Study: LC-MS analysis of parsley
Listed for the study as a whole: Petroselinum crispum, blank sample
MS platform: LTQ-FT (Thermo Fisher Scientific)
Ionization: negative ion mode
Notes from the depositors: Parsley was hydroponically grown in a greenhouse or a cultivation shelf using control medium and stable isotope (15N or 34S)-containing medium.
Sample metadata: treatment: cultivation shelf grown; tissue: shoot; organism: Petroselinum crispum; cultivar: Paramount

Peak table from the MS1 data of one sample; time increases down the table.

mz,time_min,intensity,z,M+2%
274.9563,9.32,2.1e4,-,-
472.9248,9.69,4.6e4,-,-
615.9008,9.69,3.2e4,-,-
588.9021,9.73,4.1e4,1,-
558.9101,9.73,2.3e4,-,-
504.9149,9.73,2.3e4,-,-
586.9053,9.77,6.0e4,-,-
587.9060,9.77,4.2e4,-,-
473.9254,9.77,2.5e4,-,-
730.8780,9.77,2.3e4,1,-
860.8375,9.77,2.2e4,2,-
614.9000,9.80,4.4e4,-,-
616.8970,9.80,3.3e4,1,-
474.9223,9.80,2.8e4,-,-
614.1698,9.80,2.1e4,-,-
633.8758,9.80,2.1e4,-,-
603.8838,9.83,5.6e4,1,38
604.8801,9.83,4.9e4,1,-
746.8562,9.83,4.4e4,1,-
744.8584,9.83,4.1e4,-,-
689.8688,9.83,2.3e4,2,-
803.8486,9.86,2.4e4,1,35
404.9145,9.89,6.9e4,-,-
630.8776,9.89,6.9e4,-,-
631.8785,9.89,4.6e4,-,-
632.8746,9.89,3.7e4,-,-
620.8574,9.89,3.4e4,1,25
561.1992,9.89,2.6e4,-,-
990.7966,9.89,2.5e4,-,-
746.3580,9.89,2.2e4,-,-
688.8677,9.92,3.5e4,-,-
747.0949,9.92,2.6e4,-,-
959.6887,9.92,2.6e4,-,-
967.4310,9.92,2.5e4,-,-
716.8630,9.92,2.5e4,-,-
574.8878,9.92,2.4e4,2,-
732.8408,9.92,2.4e4,-,-
748.6496,9.92,2.3e4,-,-
563.8379,9.92,2.3e4,-,-
519.2147,9.92,2.2e4,2,-
602.8829,9.95,9.7e4,-,-
517.7202,9.95,3.6e4,-,-
562.9556,9.95,3.2e4,-,-
750.2108,9.95,2.9e4,-,-
1120.6266,9.95,2.6e4,-,-
1124.1280,9.95,2.5e4,-,-
1127.6517,9.95,2.4e4,-,-
614.1854,9.95,2.3e4,-,-
690.9512,9.95,2.3e4,-,-
753.8467,9.95,2.3e4,2,-
290.9341,9.95,2.2e4,-,-
704.8448,9.95,2.1e4,1,39
618.8601,9.98,9.6e4,1,-
646.8549,9.98,5.7e4,1,42
760.8357,9.98,5.7e4,1,61
548.8527,9.98,5.5e4,1,-
843.1051,9.98,3.6e4,-,-
964.8365,9.98,3.4e4,-,-
662.8327,9.98,3.4e4,-,-
745.8591,9.98,3.3e4,-,-
614.7443,9.98,2.9e4,-,-
612.6505,9.98,2.7e4,-,-
304.9141,9.98,2.5e4,-,-
517.8981,10.01,1.1e5,-,-
418.8945,10.01,9.6e4,-,-
962.2558,10.01,3.4e4,-,-
776.8130,10.01,3.2e4,1,43
488.9024,10.01,2.3e4,1,30
364.8696,10.66,3.5e4,-,-
718.6863,10.70,9.6e4,-,-
616.7537,10.70,7.7e4,-,-
700.7148,10.70,7.5e4,-,-
784.6759,10.70,7.2e4,1,46
868.6381,10.70,7.1e4,-,-
684.7407,10.70,6.7e4,-,-
768.7025,10.70,6.6e4,-,-
532.7923,10.70,6.4e4,-,-
600.7801,10.70,5.9e4,-,-
1052.5362,10.70,5.2e4,-,-
852.6644,10.70,5.2e4,-,-
516.8184,10.70,5.0e4,-,-
1054.5346,10.70,4.8e4,-,-
870.6363,10.70,4.7e4,-,-
936.6256,10.70,4.7e4,-,-
448.8311,10.70,4.6e4,-,-
952.5993,10.70,4.3e4,-,-
702.7124,10.70,4.1e4,-,-
212.9210,10.70,4.0e4,-,-
618.7514,10.70,3.8e4,-,-
954.5972,10.70,3.5e4,-,-
938.6237,10.70,3.5e4,-,-
770.7003,10.70,3.5e4,-,-
1022.5858,10.70,3.4e4,-,-
1020.5882,10.70,3.3e4,-,-
1036.5614,10.70,3.3e4,-,-
854.6623,10.70,3.0e4,-,-
602.7781,10.70,2.8e4,-,-
432.8572,10.70,2.7e4,-,-
804.6462,10.70,2.6e4,-,-
534.7906,10.70,2.3e4,-,-
280.9083,10.70,2.2e4,-,-
972.5709,10.70,2.2e4,-,-
888.6082,10.70,2.2e4,-,-
675.7072,10.70,2.2e4,-,-
348.8957,10.70,2.2e4,-,-
968.5739,10.74,8.5e4,-,-
970.5722,10.74,6.3e4,-,-
1138.4962,10.74,3.5e4,-,-
298.8803,10.74,3.2e4,-,-
1136.4988,10.74,3.2e4,-,-
686.7385,10.74,3.1e4,-,-
614.2074,10.74,2.3e4,-,-
674.7084,10.74,2.2e4,-,-
759.6692,10.74,2.2e4,-,-
638.6837,10.78,1.2e5,-,-
554.7226,10.78,1.1e5,-,-
722.6441,10.78,8.6e4,-,-
640.6819,10.78,5.8e4,-,-
556.7209,10.78,5.4e4,-,-
606.7365,10.78,2.4e4,-,-
614.2163,10.78,2.4e4,-,-
644.6402,10.81,7.6e4,-,-
470.7612,10.81,7.6e4,-,-
728.6008,10.81,6.7e4,-,-
812.5625,10.81,5.6e4,-,-
646.6377,10.81,4.4e4,-,-
730.5988,10.81,4.3e4,-,-
302.8384,10.81,3.2e4,-,-
472.7594,10.81,3.1e4,-,-
528.7318,10.81,2.2e4,-,-
1381.9196,10.81,2.1e4,-,-
560.6787,10.85,8.0e4,-,-
264.8828,10.85,7.2e4,-,-
522.7232,10.85,5.8e4,-,-
818.5192,10.85,5.7e4,-,-
348.8440,10.85,5.2e4,-,-
820.5167,10.85,4.4e4,-,-
734.5576,10.85,3.8e4,-,-
690.9732,10.85,3.3e4,-,-
614.6383,10.85,2.9e4,-,-
698.5987,10.85,2.6e4,-,-
736.5547,10.85,2.5e4,-,-
476.7174,10.85,2.3e4,-,-
438.7617,10.88,6.8e4,-,-
696.6012,10.88,5.1e4,-,-
824.4753,10.88,4.0e4,-,-
826.4724,10.88,3.5e4,-,-
748.5637,10.88,3.1e4,-,-
492.7214,10.88,2.7e4,-,-
702.5580,10.88,2.5e4,-,-
750.5607,10.88,2.4e4,-,-
994.3962,10.88,2.4e4,-,-
574.6851,10.92,9.2e4,-,-
664.6018,10.92,6.0e4,-,-
612.6406,10.92,5.3e4,-,-
666.5993,10.92,3.5e4,-,-
180.9213,10.92,3.5e4,-,-
838.4816,10.92,3.3e4,-,-
658.6455,10.92,2.9e4,-,-
318.8426,10.92,2.8e4,-,-
368.8065,10.92,2.6e4,-,-
802.5235,10.92,2.2e4,-,-
552.7851,10.92,2.2e4,-,-
452.7677,10.95,1.0e5,-,-
400.8059,10.95,9.7e4,-,-
678.6082,10.95,9.1e4,-,-
716.5634,10.95,7.0e4,-,-
406.7624,10.95,5.4e4,-,-
628.6438,10.95,4.8e4,-,-
718.5615,10.95,4.8e4,-,-
354.8004,10.95,4.4e4,-,-
544.6827,10.95,4.3e4,-,-
680.6048,10.95,3.9e4,-,-
504.7298,10.95,3.5e4,-,-
180.9209,10.95,3.4e4,-,-
800.5256,10.95,3.3e4,-,-
754.5200,10.95,3.1e4,-,-
576.6830,10.95,3.0e4,-,-
232.8831,10.95,3.0e4,-,-
548.6937,10.95,2.9e4,-,-
640.6524,10.95,2.5e4,-,-
710.6075,10.95,2.5e4,-,-
830.4318,10.95,2.4e4,-,-
840.4782,10.95,2.3e4,-,-
610.6732,10.95,2.3e4,-,-
526.7119,10.95,2.2e4,-,-
562.6621,10.95,2.1e4,-,-
728.6008,11.02,6.1e4,-,-
646.6373,11.02,3.7e4,-,-
562.6769,11.02,3.0e4,-,-
554.7226,11.05,1.2e5,-,-
638.6837,11.05,1.2e5,-,-
470.7611,11.05,9.3e4,-,-
386.7998,11.05,8.6e4,-,-
556.7207,11.05,5.3e4,-,-
640.6816,11.05,5.3e4,-,-
808.6042,11.05,5.3e4,-,-
812.5625,11.05,4.9e4,-,-
896.5247,11.05,4.3e4,-,-
814.5607,11.05,4.1e4,-,-
